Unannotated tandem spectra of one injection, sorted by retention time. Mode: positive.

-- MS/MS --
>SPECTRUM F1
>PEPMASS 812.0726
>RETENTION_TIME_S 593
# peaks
87.0456 -> 100
88.0505 -> 11
101.0988 -> 12
117.0922 -> 30
145.0872 -> 19
175.1364 -> 21
184.0736 -> 9
200.1258 -> 12
203.1315 -> 62
204.1335 -> 13
229.1450 -> 11
233.1789 -> 25
261.1727 -> 20
262.1777 -> 11
287.1867 -> 9
319.2130 -> 17
341.1971 -> 14
399.2445 -> 11
475.2963 -> 10
649.4235 -> 9
765.5173 -> 9
791.5507 -> 10

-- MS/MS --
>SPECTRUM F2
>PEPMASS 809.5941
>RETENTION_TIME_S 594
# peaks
87.0457 -> 100
101.0969 -> 15
108.0866 -> 14
115.0765 -> 31
117.0931 -> 72
145.0879 -> 28
157.1256 -> 25
175.1366 -> 87
200.1257 -> 20
203.1315 -> 93
204.1356 -> 16
229.1497 -> 13
233.1783 -> 67
258.1655 -> 15
261.1746 -> 43
291.2238 -> 19
319.2178 -> 16
341.1973 -> 16
377.2516 -> 12
417.2515 -> 19
493.3418 -> 13
765.5165 -> 14

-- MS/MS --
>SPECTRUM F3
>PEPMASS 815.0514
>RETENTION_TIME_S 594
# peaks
87.0457 -> 46
88.0479 -> 7
117.0917 -> 10
145.0909 -> 8
157.1246 -> 8
200.1271 -> 23
203.1309 -> 34
233.1771 -> 10
255.1631 -> 7
261.1752 -> 17
262.1730 -> 7
319.2152 -> 7
341.1981 -> 14
417.2556 -> 8
475.2956 -> 10
533.3417 -> 10
591.3813 -> 9
707.4634 -> 12
765.5092 -> 7
792.0496 -> 9
812.0780 -> 9
815.0517 -> 100

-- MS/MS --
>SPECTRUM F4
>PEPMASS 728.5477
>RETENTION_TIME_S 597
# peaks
57.9295 -> 12
81.0726 -> 12
87.0464 -> 25
97.0621 -> 13
99.0811 -> 18
110.1122 -> 15
115.0777 -> 37
117.0930 -> 48
157.1245 -> 100
158.1279 -> 17
175.1350 -> 25
177.1212 -> 12
184.0756 -> 45
203.1306 -> 13
206.1346 -> 12
215.1653 -> 43
233.1783 -> 20
273.2091 -> 14
331.2605 -> 15
372.2567 -> 12
475.2909 -> 12
533.3419 -> 17

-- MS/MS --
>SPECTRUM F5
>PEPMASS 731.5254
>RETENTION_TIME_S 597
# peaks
87.0464 -> 19
98.0655 -> 10
99.0809 -> 16
115.0776 -> 54
117.0924 -> 29
145.0882 -> 13
157.1244 -> 89
175.1375 -> 49
184.0762 -> 100
215.1658 -> 30
233.1756 -> 20
295.1956 -> 14
349.2628 -> 11
372.2642 -> 11
389.2957 -> 10
429.2967 -> 12
710.4888 -> 13
711.0045 -> 18
711.5089 -> 16
728.0224 -> 12
728.4895 -> 17
729.0086 -> 25

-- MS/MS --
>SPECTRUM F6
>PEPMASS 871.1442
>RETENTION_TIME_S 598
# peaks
99.0816 -> 20
108.0856 -> 36
117.0926 -> 97
137.1075 -> 24
157.1045 -> 31
157.1263 -> 13
175.1356 -> 100
186.1308 -> 34
233.1806 -> 46
291.2180 -> 30
313.2004 -> 20
387.2417 -> 15
389.2587 -> 49
429.2870 -> 18
447.3017 -> 24
505.3473 -> 29
563.3911 -> 24
621.4248 -> 24
679.4766 -> 36
738.5223 -> 16
795.5546 -> 21
853.6066 -> 15

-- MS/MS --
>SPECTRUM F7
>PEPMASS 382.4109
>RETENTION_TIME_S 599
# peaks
87.0445 -> 10
94.0732 -> 8
97.0660 -> 7
109.0675 -> 7
109.1021 -> 12
114.0966 -> 7
119.0849 -> 10
122.0668 -> 7
135.1152 -> 9
144.1488 -> 7
147.0802 -> 8
147.1357 -> 7
158.1547 -> 16
161.0947 -> 15
177.1646 -> 9
186.1886 -> 7
197.1358 -> 9
211.1512 -> 7
213.0620 -> 8
218.8669 -> 7
286.9732 -> 7
382.4108 -> 100

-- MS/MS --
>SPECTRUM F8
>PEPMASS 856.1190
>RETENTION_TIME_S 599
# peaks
87.0469 -> 22
99.0803 -> 18
115.0786 -> 19
117.0919 -> 75
145.1027 -> 16
146.1109 -> 24
157.1063 -> 39
157.1242 -> 30
175.1349 -> 94
176.1395 -> 20
186.1263 -> 18
203.1305 -> 100
233.1803 -> 29
244.1695 -> 19
261.1720 -> 24
262.1755 -> 30
371.2526 -> 19
407.2965 -> 18
447.3100 -> 16
533.3382 -> 27
545.3681 -> 15
720.5096 -> 16

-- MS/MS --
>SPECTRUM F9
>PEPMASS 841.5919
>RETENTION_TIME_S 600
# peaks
87.0458 -> 100
88.0501 -> 16
117.0923 -> 46
145.0883 -> 17
175.1369 -> 38
200.1241 -> 22
203.1300 -> 80
229.1486 -> 11
233.1788 -> 24
258.1701 -> 11
261.1745 -> 12
279.1966 -> 12
291.2210 -> 12
313.1995 -> 10
316.2112 -> 13
341.1965 -> 13
399.2375 -> 12
417.2551 -> 18
457.2783 -> 13
533.3434 -> 16
603.5477 -> 11
823.5489 -> 14

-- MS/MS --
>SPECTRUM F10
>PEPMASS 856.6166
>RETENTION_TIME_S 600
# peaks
87.0467 -> 42
108.0900 -> 21
115.0760 -> 32
117.0919 -> 100
133.0939 -> 11
157.1255 -> 20
175.1354 -> 53
176.1390 -> 23
203.1303 -> 49
233.1770 -> 61
234.1786 -> 12
255.1607 -> 15
258.1646 -> 15
261.1775 -> 15
291.2256 -> 22
371.2459 -> 17
389.2567 -> 12
399.2432 -> 11
447.3071 -> 12
457.2863 -> 12
488.3484 -> 11
533.3306 -> 14

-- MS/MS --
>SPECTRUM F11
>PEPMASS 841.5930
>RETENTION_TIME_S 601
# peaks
87.0455 -> 100
88.0494 -> 10
115.0744 -> 11
117.0932 -> 31
145.0887 -> 15
175.1355 -> 20
200.1234 -> 24
203.1302 -> 57
229.1454 -> 15
233.1799 -> 18
258.1642 -> 8
261.1756 -> 15
291.2217 -> 11
316.2034 -> 9
319.2201 -> 13
341.1994 -> 10
399.2419 -> 10
417.2516 -> 17
475.2953 -> 9
515.3247 -> 8
591.3784 -> 8
841.5900 -> 9

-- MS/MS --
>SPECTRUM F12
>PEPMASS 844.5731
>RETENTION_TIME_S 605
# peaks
87.0452 -> 100
88.0507 -> 40
115.0763 -> 33
140.0796 -> 33
177.1220 -> 30
200.1293 -> 95
203.1304 -> 49
204.1365 -> 59
259.1701 -> 30
287.1884 -> 32
325.8982 -> 39
399.2462 -> 43
415.2332 -> 55
475.2941 -> 39
591.3807 -> 30
643.5070 -> 30
649.4145 -> 55
762.5181 -> 47
763.0137 -> 43
766.5095 -> 38
823.5516 -> 37
844.5778 -> 100

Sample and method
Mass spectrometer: maXis
Study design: Human breast milk was extracted with different solvents (methanol and ethanol at 50% and 80%) to compare extraction efficiency. Samples were analysed by C18 reversed-phase UHPLC-MS/MS in positive mode.
Sample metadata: method: C18 RP-UHPLC, positive mode, maXis Impact; run type: blank
Dataset: Breast Milk metabolomics - Solvent Screen - take 2
Tags: human samples, breast milk
Accession: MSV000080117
